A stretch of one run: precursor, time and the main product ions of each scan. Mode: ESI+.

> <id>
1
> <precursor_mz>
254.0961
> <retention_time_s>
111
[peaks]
[128.044, 100] | [152.047, 66] | [135.053, 64] | [194.072, 22] | [254.099, 20] | [146.073, 11]
[162.043, 11] | [120.015, 10] | [212.084, 8] | [163.051, 7]

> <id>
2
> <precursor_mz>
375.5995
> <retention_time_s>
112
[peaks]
[168.036, 100] | [184.069, 80] | [183.061, 76] | [169.044, 68] | [291.062, 64] | [189.044, 41]
[170.051, 40] | [274.098, 37] | [259.074, 29] | [182.054, 27]

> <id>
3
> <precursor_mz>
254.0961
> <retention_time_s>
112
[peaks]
[128.044, 100] | [135.053, 59] | [152.047, 52] | [254.097, 30] | [194.072, 22] | [120.018, 10]
[162.043, 9] | [146.073, 8] | [212.086, 8] | [136.055, 7]

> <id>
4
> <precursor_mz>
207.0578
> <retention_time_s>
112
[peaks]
[91.023, 100] | [120.054, 45] | [190.103, 32] | [162.104, 20] | [118.037, 19] | [93.027, 15]
[106.037, 12] | [103.026, 12] | [92.028, 11] | [136.050, 9]

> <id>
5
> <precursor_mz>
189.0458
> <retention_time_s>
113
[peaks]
[91.023, 100] | [118.037, 56] | [103.025, 26] | [117.031, 26] | [84.997, 24] | [116.022, 24]
[128.023, 22] | [145.041, 21] | [133.040, 16] | [144.018, 13]

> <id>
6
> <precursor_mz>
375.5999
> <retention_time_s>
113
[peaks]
[168.038, 100] | [183.062, 77] | [184.069, 76] | [291.061, 64] | [169.045, 63] | [170.053, 42]
[274.097, 41] | [273.090, 28] | [182.055, 25] | [189.045, 23]

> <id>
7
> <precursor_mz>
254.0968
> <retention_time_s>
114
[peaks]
[128.045, 100] | [135.054, 65] | [152.047, 58] | [254.099, 32] | [194.072, 26] | [162.045, 11]
[167.046, 9] | [163.050, 8] | [120.017, 7] | [212.085, 7]

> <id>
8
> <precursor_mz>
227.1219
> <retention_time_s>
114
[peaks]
[168.037, 100] | [183.061, 48] | [109.048, 38] | [110.055, 34] | [153.115, 27] | [127.006, 20]
[134.045, 19] | [141.024, 19] | [82.032, 14] | [136.991, 13]

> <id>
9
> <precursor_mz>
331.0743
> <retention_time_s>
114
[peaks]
[183.061, 100] | [168.037, 73] | [169.043, 37] | [184.068, 35] | [182.052, 16] | [226.092, 13]
[188.049, 11] | [220.010, 11] | [109.046, 10] | [170.053, 10]

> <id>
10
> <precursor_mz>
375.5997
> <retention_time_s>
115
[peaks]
[183.061, 100] | [169.045, 99] | [168.037, 88] | [184.069, 87] | [291.062, 76] | [170.052, 53]
[273.090, 36] | [182.055, 29] | [274.099, 26] | [229.085, 24]

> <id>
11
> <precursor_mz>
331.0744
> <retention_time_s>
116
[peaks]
[183.062, 100] | [168.037, 88] | [169.043, 40] | [184.068, 31] | [182.053, 17] | [291.096, 16]
[127.007, 14] | [226.092, 13] | [109.048, 12] | [285.168, 11]

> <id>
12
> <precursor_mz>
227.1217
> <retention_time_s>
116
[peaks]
[168.037, 100] | [109.048, 42] | [110.056, 39] | [183.061, 38] | [153.117, 19] | [134.047, 19]
[141.023, 17] | [82.033, 15] | [127.006, 14] | [201.096, 14]

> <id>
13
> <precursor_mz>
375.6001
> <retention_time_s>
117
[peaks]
[183.061, 100] | [168.037, 94] | [291.061, 75] | [184.069, 72] | [169.045, 64] | [170.052, 52]
[273.090, 39] | [274.099, 31] | [182.054, 27] | [258.065, 25]

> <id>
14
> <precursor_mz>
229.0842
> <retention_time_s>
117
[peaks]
[168.037, 100] | [183.062, 75] | [109.048, 24] | [110.055, 20] | [153.115, 14] | [169.043, 13]
[127.007, 13] | [158.073, 12] | [184.069, 10] | [134.045, 10]

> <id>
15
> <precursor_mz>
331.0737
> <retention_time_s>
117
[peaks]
[168.037, 100] | [183.062, 98] | [169.045, 46] | [184.068, 38] | [182.054, 18] | [258.065, 16]
[109.047, 15] | [188.050, 15] | [226.092, 14] | [170.053, 13]

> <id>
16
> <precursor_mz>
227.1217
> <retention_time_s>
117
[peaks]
[168.037, 100] | [183.061, 48] | [110.055, 41] | [109.048, 37] | [141.023, 21] | [127.006, 17]
[153.115, 17] | [82.033, 15] | [134.046, 14] | [169.043, 13]

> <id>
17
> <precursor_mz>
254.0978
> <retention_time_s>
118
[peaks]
[128.044, 100] | [135.054, 60] | [152.047, 54] | [254.098, 24] | [194.073, 22] | [120.017, 11]
[162.043, 10] | [129.048, 8] | [167.046, 6] | [136.057, 6]

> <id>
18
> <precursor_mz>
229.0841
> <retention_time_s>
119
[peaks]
[168.037, 100] | [183.061, 65] | [109.048, 23] | [110.055, 19] | [169.042, 15] | [127.006, 13]
[158.074, 10] | [153.115, 10] | [212.075, 9] | [201.094, 8]

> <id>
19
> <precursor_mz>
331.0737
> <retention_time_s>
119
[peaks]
[183.061, 100] | [168.037, 97] | [169.044, 51] | [184.068, 33] | [170.050, 16] | [109.047, 15]
[182.054, 13] | [258.066, 10] | [291.092, 9] | [331.072, 9]

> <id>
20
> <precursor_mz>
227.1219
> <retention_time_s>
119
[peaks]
[168.037, 100] | [110.056, 44] | [183.062, 41] | [109.048, 31] | [134.045, 18] | [141.023, 16]
[153.116, 14] | [127.007, 13] | [201.094, 13] | [169.043, 13]

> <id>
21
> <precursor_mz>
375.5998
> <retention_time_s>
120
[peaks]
[168.037, 100] | [183.061, 73] | [291.062, 73] | [184.069, 70] | [169.044, 67] | [170.052, 48]
[273.090, 32] | [274.098, 29] | [259.075, 27] | [182.053, 25]

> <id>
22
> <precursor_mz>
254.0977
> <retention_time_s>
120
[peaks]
[128.044, 100] | [135.054, 65] | [152.047, 50] | [254.098, 24] | [194.073, 23] | [162.043, 10]
[120.017, 9] | [167.047, 6] | [212.084, 5] | [129.047, 5]

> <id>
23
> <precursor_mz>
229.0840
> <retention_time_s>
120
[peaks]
[168.037, 100] | [183.061, 76] | [109.048, 21] | [110.055, 18] | [169.042, 14] | [153.115, 14]
[134.046, 12] | [127.006, 12] | [201.094, 11] | [184.067, 11]

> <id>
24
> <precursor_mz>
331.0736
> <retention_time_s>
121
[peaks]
[168.037, 100] | [183.062, 99] | [169.044, 48] | [184.069, 32] | [182.054, 14] | [258.067, 13]
[109.048, 13] | [170.051, 12] | [291.093, 11] | [110.055, 10]

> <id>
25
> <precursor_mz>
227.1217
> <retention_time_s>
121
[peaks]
[168.037, 100] | [109.048, 44] | [110.055, 41] | [183.061, 39] | [153.115, 17] | [141.023, 15]
[134.045, 14] | [82.033, 13] | [151.008, 12] | [127.006, 12]

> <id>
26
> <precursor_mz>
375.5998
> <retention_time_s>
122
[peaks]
[168.037, 100] | [183.062, 91] | [184.069, 87] | [169.044, 79] | [291.061, 75] | [170.052, 52]
[273.090, 36] | [274.096, 34] | [258.066, 24] | [259.075, 24]

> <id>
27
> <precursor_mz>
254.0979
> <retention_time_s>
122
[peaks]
[128.045, 100] | [135.054, 59] | [152.047, 53] | [254.098, 26] | [194.073, 23] | [120.017, 13]
[162.044, 9] | [129.047, 8] | [212.085, 6] | [153.050, 6]

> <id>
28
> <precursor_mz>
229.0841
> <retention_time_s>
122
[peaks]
[168.037, 100] | [183.062, 67] | [109.048, 24] | [110.055, 21] | [169.043, 17] | [127.006, 16]
[134.046, 13] | [153.115, 12] | [184.068, 11] | [141.023, 10]

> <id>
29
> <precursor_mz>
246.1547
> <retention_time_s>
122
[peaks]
[84.997, 100] | [86.065, 58] | [99.014, 27] | [153.115, 26] | [126.970, 17] | [144.982, 16]
[181.113, 14] | [91.023, 12] | [246.152, 12] | [180.987, 12]

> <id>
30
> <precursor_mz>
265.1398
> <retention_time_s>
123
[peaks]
[120.054, 100] | [84.997, 18] | [72.048, 14] | [103.025, 14] | [153.114, 12] | [116.043, 12]
[181.115, 8] | [121.057, 7] | [166.065, 6] | [168.037, 6]

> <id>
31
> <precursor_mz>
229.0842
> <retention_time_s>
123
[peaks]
[168.037, 100] | [183.061, 80] | [109.047, 23] | [110.055, 17] | [169.043, 15] | [153.115, 15]
[127.006, 13] | [201.095, 11] | [215.021, 9] | [184.067, 9]

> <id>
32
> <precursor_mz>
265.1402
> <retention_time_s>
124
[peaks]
[120.053, 100] | [116.043, 20] | [72.047, 18] | [84.997, 13] | [103.025, 11] | [121.057, 10]
[153.114, 7] | [181.112, 6] | [166.065, 6] | [70.030, 5]

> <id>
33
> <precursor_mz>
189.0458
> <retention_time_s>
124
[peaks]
[91.023, 100] | [118.038, 72] | [116.022, 63] | [117.030, 39] | [128.022, 27] | [103.026, 18]
[144.018, 17] | [77.006, 13] | [146.037, 9] | [161.048, 7]

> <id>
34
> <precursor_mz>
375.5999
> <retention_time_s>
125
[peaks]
[168.037, 100] | [183.062, 80] | [169.044, 79] | [184.069, 74] | [291.062, 66] | [170.052, 51]
[274.098, 34] | [273.090, 27] | [182.054, 26] | [259.074, 25]

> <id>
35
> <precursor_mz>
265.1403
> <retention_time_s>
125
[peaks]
[120.054, 100] | [72.047, 17] | [116.043, 15] | [84.997, 13] | [103.025, 11] | [153.114, 9]
[166.064, 8] | [121.055, 6] | [70.032, 6] | [181.114, 5]

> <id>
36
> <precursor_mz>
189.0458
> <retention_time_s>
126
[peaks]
[91.024, 100] | [118.037, 79] | [116.022, 54] | [103.025, 42] | [117.028, 25] | [128.022, 24]
[146.035, 16] | [89.007, 14] | [187.102, 11] | [144.022, 10]

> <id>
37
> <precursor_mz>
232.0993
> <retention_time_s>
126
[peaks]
[168.037, 100] | [187.103, 73] | [110.054, 65] | [127.005, 61] | [109.047, 50] | [183.061, 40]
[169.042, 39] | [100.010, 39] | [86.065, 37] | [100.994, 33]

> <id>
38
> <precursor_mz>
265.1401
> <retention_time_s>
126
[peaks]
[120.054, 100] | [72.047, 18] | [84.997, 14] | [116.043, 13] | [103.025, 11] | [153.115, 6]
[121.056, 6] | [166.064, 6] | [105.004, 6] | [70.031, 5]

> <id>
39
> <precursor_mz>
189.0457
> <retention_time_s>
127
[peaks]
[91.023, 100] | [118.038, 60] | [116.022, 46] | [103.025, 26] | [117.030, 24] | [128.024, 18]
[144.021, 11] | [146.036, 10] | [162.031, 10] | [144.045, 7]

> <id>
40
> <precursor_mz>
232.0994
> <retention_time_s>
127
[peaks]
[187.103, 100] | [168.037, 86] | [127.006, 72] | [110.055, 67] | [109.047, 60] | [86.065, 58]
[100.994, 46] | [100.010, 44] | [103.025, 44] | [170.034, 42]

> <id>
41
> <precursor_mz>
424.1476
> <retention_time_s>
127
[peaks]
[185.078, 100] | [303.068, 24] | [186.082, 17] | [125.998, 16] | [216.105, 13] | [380.155, 12]
[121.038, 11] | [343.154, 11] | [150.069, 10] | [127.006, 10]

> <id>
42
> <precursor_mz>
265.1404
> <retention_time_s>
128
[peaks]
[120.053, 100] | [72.047, 23] | [84.997, 17] | [185.051, 16] | [116.043, 15] | [103.025, 11]
[166.065, 10] | [121.056, 7] | [70.032, 6] | [153.114, 5]

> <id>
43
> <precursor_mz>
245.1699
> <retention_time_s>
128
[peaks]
[86.065, 100] | [84.997, 54] | [153.114, 49] | [181.113, 28] | [91.024, 18] | [124.085, 14]
[125.999, 10] | [99.014, 10] | [163.100, 9] | [127.006, 8]

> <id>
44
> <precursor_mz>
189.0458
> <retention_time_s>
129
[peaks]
[91.024, 100] | [118.038, 68] | [116.021, 32] | [128.025, 22] | [103.025, 17] | [144.019, 16]
[162.031, 12] | [146.036, 12] | [117.029, 9] | [89.008, 8]

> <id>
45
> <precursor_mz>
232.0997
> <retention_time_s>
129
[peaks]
[187.103, 100] | [127.007, 89] | [168.037, 86] | [86.065, 78] | [109.048, 76] | [110.054, 63]
[100.011, 57] | [100.994, 56] | [103.025, 46] | [183.061, 46]

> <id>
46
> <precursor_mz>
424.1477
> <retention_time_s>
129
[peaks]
[185.078, 100] | [303.067, 23] | [186.082, 19] | [125.999, 14] | [380.155, 13] | [127.007, 12]
[343.154, 11] | [121.038, 9] | [149.036, 9] | [320.133, 9]

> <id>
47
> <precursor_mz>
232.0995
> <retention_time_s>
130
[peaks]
[168.037, 100] | [86.065, 83] | [187.102, 80] | [110.054, 80] | [109.048, 72] | [127.006, 72]
[100.010, 67] | [103.025, 58] | [100.993, 54] | [169.041, 52]

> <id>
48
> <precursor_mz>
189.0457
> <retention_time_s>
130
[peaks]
[91.023, 100] | [118.037, 90] | [116.023, 44] | [117.030, 18] | [128.021, 16] | [103.024, 15]
[146.036, 15] | [162.034, 14] | [189.046, 11] | [89.008, 9]

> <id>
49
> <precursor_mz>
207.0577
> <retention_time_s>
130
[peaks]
[91.023, 100] | [120.053, 15] | [118.038, 13] | [165.044, 10] | [147.031, 8] | [136.051, 6]
[103.025, 6] | [92.027, 4] | [132.056, 4]

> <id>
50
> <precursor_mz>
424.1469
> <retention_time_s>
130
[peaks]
[185.078, 100] | [303.067, 23] | [125.998, 16] | [186.082, 15] | [380.154, 12] | [149.036, 10]
[362.144, 10] | [127.005, 10] | [320.131, 9] | [121.038, 8]

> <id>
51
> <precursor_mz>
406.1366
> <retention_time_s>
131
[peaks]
[185.077, 100] | [303.068, 43] | [184.069, 24] | [125.998, 23] | [121.037, 18] | [230.122, 15]
[149.036, 15] | [362.143, 13] | [186.080, 12] | [215.045, 10]

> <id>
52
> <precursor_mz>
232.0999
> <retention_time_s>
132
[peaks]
[168.037, 100] | [100.010, 85] | [127.006, 78] | [110.055, 69] | [100.995, 68] | [86.065, 66]
[109.047, 60] | [187.102, 59] | [169.041, 42] | [183.061, 38]

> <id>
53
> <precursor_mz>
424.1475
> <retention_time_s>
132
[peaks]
[185.078, 100] | [303.067, 22] | [125.999, 19] | [186.082, 15] | [380.156, 12] | [121.038, 10]
[127.006, 10] | [149.036, 9] | [362.142, 9] | [320.129, 7]

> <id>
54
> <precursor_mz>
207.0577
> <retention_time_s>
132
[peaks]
[91.023, 100] | [165.044, 29] | [118.037, 20] | [120.054, 15] | [147.031, 14] | [103.026, 7]
[92.027, 6] | [136.052, 5] | [146.037, 5] | [143.047, 5]

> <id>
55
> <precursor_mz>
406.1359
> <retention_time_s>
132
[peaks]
[185.078, 100] | [303.067, 54] | [125.998, 39] | [184.070, 34] | [121.038, 28] | [149.036, 22]
[362.143, 15] | [230.123, 14] | [243.044, 13] | [186.081, 12]

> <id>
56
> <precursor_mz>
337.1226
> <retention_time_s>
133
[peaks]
[234.053, 100] | [293.130, 33] | [206.056, 15] | [127.006, 13] | [235.055, 11] | [174.081, 8]
[126.029, 6] | [201.070, 6] | [178.023, 5] | [294.132, 4]

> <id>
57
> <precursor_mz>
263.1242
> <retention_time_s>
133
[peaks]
[120.054, 100] | [116.043, 23] | [84.997, 17] | [185.051, 17] | [103.025, 13] | [160.089, 9]
[187.103, 9] | [158.073, 9] | [121.057, 6] | [157.053, 6]

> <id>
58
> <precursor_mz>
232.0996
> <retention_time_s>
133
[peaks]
[168.037, 100] | [127.007, 90] | [109.048, 78] | [86.065, 72] | [110.055, 60] | [100.994, 58]
[100.009, 53] | [169.040, 53] | [187.102, 53] | [103.026, 49]

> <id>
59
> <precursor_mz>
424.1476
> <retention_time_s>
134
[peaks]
[185.077, 100] | [303.068, 21] | [125.998, 17] | [380.155, 14] | [186.082, 14] | [121.038, 12]
[127.006, 10] | [149.036, 9] | [320.131, 8] | [362.145, 7]

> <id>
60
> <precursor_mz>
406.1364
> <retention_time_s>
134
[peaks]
[185.078, 100] | [303.068, 51] | [125.998, 36] | [184.070, 35] | [149.036, 28] | [121.038, 28]
[362.143, 18] | [215.046, 14] | [323.186, 13] | [243.041, 12]

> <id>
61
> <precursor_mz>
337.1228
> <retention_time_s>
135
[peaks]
[234.053, 100] | [293.130, 34] | [206.056, 14] | [127.006, 12] | [235.056, 12] | [174.081, 8]
[178.022, 6] | [126.029, 6] | [201.070, 5] | [108.016, 5]

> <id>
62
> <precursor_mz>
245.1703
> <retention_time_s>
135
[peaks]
[86.065, 100] | [84.997, 21] | [153.115, 21] | [212.085, 15] | [181.114, 12] | [124.086, 10]
[152.058, 9] | [184.086, 7] | [185.075, 7] | [132.077, 6]

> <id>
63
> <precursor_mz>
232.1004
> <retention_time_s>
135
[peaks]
[168.037, 100] | [127.006, 85] | [109.048, 71] | [86.065, 69] | [110.054, 54] | [100.010, 47]
[183.061, 38] | [100.994, 37] | [134.046, 36] | [169.041, 36]

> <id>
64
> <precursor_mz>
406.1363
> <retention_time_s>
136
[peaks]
[185.078, 100] | [303.069, 51] | [184.070, 47] | [125.998, 32] | [121.038, 24] | [149.036, 17]
[362.144, 15] | [186.081, 13] | [215.046, 11] | [207.040, 11]

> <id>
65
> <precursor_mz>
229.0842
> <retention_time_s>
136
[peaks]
[168.037, 100] | [183.062, 76] | [109.048, 23] | [110.055, 20] | [169.043, 16] | [127.007, 15]
[184.066, 11] | [134.046, 11] | [201.095, 10] | [141.024, 9]

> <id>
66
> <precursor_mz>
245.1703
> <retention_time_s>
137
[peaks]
[86.065, 100] | [84.997, 21] | [212.084, 15] | [184.087, 11] | [152.058, 10] | [153.116, 9]
[87.069, 8] | [168.037, 8] | [174.058, 8] | [127.006, 7]

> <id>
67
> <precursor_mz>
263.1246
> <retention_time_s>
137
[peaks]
[120.054, 100] | [116.043, 28] | [103.025, 13] | [158.073, 11] | [160.090, 11] | [121.057, 10]
[187.102, 10] | [70.031, 5] | [214.067, 5] | [130.039, 4]

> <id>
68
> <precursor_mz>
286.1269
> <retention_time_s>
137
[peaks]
[128.045, 100] | [254.098, 94] | [152.047, 73] | [194.072, 53] | [135.054, 37] | [238.070, 24]
[226.101, 24] | [286.128, 18] | [212.084, 16] | [129.048, 11]

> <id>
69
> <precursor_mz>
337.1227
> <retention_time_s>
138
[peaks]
[234.053, 100] | [293.130, 33] | [206.056, 14] | [127.006, 12] | [235.056, 11] | [174.081, 9]
[201.070, 6] | [108.016, 5] | [126.029, 5] | [178.023, 5]

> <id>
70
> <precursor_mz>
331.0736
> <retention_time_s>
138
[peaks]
[183.062, 100] | [168.037, 85] | [169.044, 32] | [184.068, 28] | [109.048, 13] | [170.052, 12]
[182.054, 11] | [258.066, 9] | [291.092, 8] | [110.055, 8]

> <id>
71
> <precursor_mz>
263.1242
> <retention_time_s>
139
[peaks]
[120.054, 100] | [116.043, 26] | [103.025, 11] | [158.074, 11] | [160.089, 9] | [187.103, 8]
[214.068, 7] | [70.032, 6] | [121.057, 5] | [130.039, 4]

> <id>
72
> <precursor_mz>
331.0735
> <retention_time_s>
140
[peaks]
[183.062, 100] | [168.037, 83] | [184.068, 35] | [169.044, 32] | [170.052, 16] | [109.047, 14]
[182.054, 13] | [258.067, 10] | [110.054, 9] | [124.991, 9]

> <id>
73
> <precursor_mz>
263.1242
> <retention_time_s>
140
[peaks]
[120.054, 100] | [116.043, 22] | [103.025, 14] | [160.090, 11] | [187.103, 8] | [121.057, 8]
[70.031, 5] | [158.073, 4]

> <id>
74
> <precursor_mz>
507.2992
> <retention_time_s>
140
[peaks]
[131.056, 100] | [507.299, 66] | [263.145, 54] | [114.027, 34] | [86.028, 31] | [149.068, 24]
[393.226, 14] | [245.133, 12] | [116.043, 11] | [375.215, 9]

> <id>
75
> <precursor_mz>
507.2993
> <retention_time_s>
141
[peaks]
[131.056, 100] | [507.299, 63] | [263.145, 55] | [114.027, 30] | [86.029, 28] | [149.068, 23]
[393.228, 14] | [245.133, 12] | [375.215, 11] | [116.044, 10]

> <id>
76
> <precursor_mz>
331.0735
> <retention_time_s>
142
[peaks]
[183.062, 100] | [168.037, 78] | [184.068, 36] | [169.044, 35] | [170.052, 16] | [109.048, 14]
[182.053, 13] | [291.094, 12] | [258.065, 10] | [331.073, 9]

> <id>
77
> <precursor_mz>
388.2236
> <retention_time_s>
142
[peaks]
[183.062, 100] | [168.038, 42] | [228.116, 42] | [131.056, 40] | [129.076, 29] | [114.027, 27]
[184.068, 27] | [226.101, 24] | [86.065, 24] | [342.191, 21]

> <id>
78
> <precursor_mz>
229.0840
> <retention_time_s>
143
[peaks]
[168.037, 100] | [183.061, 77] | [109.048, 25] | [110.056, 19] | [169.043, 18] | [184.066, 11]
[127.006, 10] | [201.094, 10] | [134.046, 10] | [166.021, 9]

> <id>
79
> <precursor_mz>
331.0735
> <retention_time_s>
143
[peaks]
[183.062, 100] | [168.037, 77] | [169.044, 37] | [184.068, 37] | [170.052, 18] | [182.054, 16]
[109.047, 13] | [258.066, 10] | [291.093, 9] | [331.072, 8]

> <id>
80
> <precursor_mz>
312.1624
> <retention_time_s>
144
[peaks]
[168.037, 100] | [297.138, 71] | [136.992, 41] | [312.162, 23] | [169.042, 12] | [298.141, 8]
[109.048, 7] | [282.113, 4] | [126.011, 4]

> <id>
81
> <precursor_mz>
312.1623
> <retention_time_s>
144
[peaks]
[168.037, 100] | [297.138, 64] | [136.992, 49] | [312.162, 20] | [169.042, 13] | [109.048, 9]
[298.141, 8] | [126.011, 5] | [170.034, 4] | [137.996, 4]

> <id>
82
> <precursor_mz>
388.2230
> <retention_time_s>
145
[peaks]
[183.062, 100] | [168.037, 47] | [184.067, 25] | [215.099, 21] | [185.077, 20] | [86.064, 19]
[273.116, 19] | [182.054, 19] | [120.053, 18] | [131.056, 18]

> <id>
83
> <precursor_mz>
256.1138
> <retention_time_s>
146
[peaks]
[256.113, 100] | [214.090, 36] | [168.037, 27] | [158.069, 25] | [84.997, 25] | [116.043, 21]
[254.101, 21] | [124.060, 18] | [113.043, 16] | [227.102, 14]

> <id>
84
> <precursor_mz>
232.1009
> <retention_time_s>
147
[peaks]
[168.037, 100] | [109.048, 74] | [110.055, 62] | [169.041, 55] | [127.006, 44] | [170.035, 41]
[86.065, 38] | [183.060, 35] | [100.010, 34] | [100.994, 32]

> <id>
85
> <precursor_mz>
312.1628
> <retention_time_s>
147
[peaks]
[168.037, 100] | [297.138, 52] | [136.992, 30] | [156.053, 22] | [110.043, 21] | [312.162, 17]
[183.062, 16] | [213.080, 15] | [169.042, 14] | [109.048, 12]

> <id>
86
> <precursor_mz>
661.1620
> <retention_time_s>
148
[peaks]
[492.090, 100] | [494.102, 49] | [661.162, 40] | [493.094, 32] | [412.130, 31] | [183.062, 18]
[184.069, 14] | [495.105, 13] | [478.073, 12] | [477.066, 12]

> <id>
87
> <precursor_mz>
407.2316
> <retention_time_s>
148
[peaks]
[323.186, 100] | [230.121, 98] | [185.078, 84] | [164.085, 50] | [303.067, 39] | [86.065, 35]
[120.055, 31] | [212.110, 29] | [121.038, 23] | [324.188, 23]

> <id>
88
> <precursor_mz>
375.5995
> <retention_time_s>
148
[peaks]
[168.037, 100] | [184.069, 93] | [183.062, 89] | [169.045, 69] | [291.060, 41] | [170.051, 36]
[129.076, 27] | [212.073, 26] | [306.081, 25] | [182.054, 25]

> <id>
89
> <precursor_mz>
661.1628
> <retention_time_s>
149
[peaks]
[492.090, 100] | [494.102, 49] | [661.162, 36] | [412.131, 35] | [493.093, 32] | [183.062, 20]
[184.069, 16] | [477.066, 13] | [478.073, 13] | [495.105, 12]

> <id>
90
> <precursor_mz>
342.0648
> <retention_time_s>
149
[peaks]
[183.062, 100] | [168.037, 87] | [184.069, 33] | [169.044, 31] | [109.048, 19] | [182.054, 17]
[342.065, 13] | [258.065, 11] | [191.028, 10] | [110.053, 9]

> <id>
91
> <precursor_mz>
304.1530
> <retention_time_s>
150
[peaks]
[188.051, 100] | [159.069, 96] | [132.056, 59] | [168.037, 53] | [146.036, 51] | [144.056, 38]
[183.062, 34] | [215.101, 31] | [130.039, 29] | [254.114, 28]

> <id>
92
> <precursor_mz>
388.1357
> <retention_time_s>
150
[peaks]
[183.062, 100] | [168.037, 61] | [388.136, 33] | [258.091, 32] | [273.116, 17] | [182.054, 17]
[184.065, 12] | [169.042, 7] | [109.048, 7] | [240.133, 7]

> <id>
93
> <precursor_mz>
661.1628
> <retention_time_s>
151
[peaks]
[492.090, 100] | [661.162, 41] | [494.102, 40] | [493.093, 31] | [412.130, 26] | [184.069, 25]
[183.062, 18] | [477.066, 13] | [478.073, 13] | [495.104, 10]

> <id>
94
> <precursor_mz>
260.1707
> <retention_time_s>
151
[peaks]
[84.997, 100] | [120.054, 20] | [201.093, 14] | [260.170, 11] | [144.077, 8] | [103.025, 5]
[86.000, 5] | [116.043, 4]

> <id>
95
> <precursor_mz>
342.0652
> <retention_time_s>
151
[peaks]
[168.037, 100] | [183.061, 96] | [184.069, 46] | [169.043, 39] | [185.077, 33] | [86.066, 31]
[182.054, 26] | [325.133, 21] | [340.156, 21] | [128.044, 21]

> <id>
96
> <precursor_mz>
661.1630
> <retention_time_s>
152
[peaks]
[492.090, 100] | [494.101, 41] | [661.164, 40] | [493.093, 35] | [412.130, 29] | [184.070, 27]
[183.062, 16] | [478.071, 13] | [477.067, 12] | [495.107, 12]

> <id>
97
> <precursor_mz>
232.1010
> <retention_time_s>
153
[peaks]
[168.037, 100] | [110.055, 83] | [86.065, 82] | [217.079, 74] | [100.010, 66] | [100.994, 66]
[183.061, 53] | [169.040, 52] | [109.048, 50] | [127.007, 42]

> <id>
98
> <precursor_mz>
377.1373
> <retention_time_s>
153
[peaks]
[243.072, 100] | [377.137, 34] | [172.066, 16] | [244.075, 14] | [216.059, 8] | [168.038, 7]
[200.063, 5] | [359.126, 5] | [198.047, 5] | [183.062, 5]

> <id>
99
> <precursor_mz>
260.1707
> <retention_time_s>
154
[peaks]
[84.997, 100] | [201.093, 14] | [260.171, 12] | [144.078, 8]

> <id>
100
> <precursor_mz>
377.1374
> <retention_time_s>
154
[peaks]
[243.072, 100] | [377.137, 34] | [172.065, 15] | [244.075, 15] | [216.059, 9] | [168.037, 6]
[198.047, 6] | [200.063, 5] | [359.127, 5] | [183.062, 5]

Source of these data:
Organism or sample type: Ampulloclitocybe clavipes
Mass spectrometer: impact HD
Run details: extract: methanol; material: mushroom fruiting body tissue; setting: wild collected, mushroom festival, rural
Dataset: Mount Pisgah Mushrooms 2019 Samples
Keywords: Mushrooms, Mount Pisgah
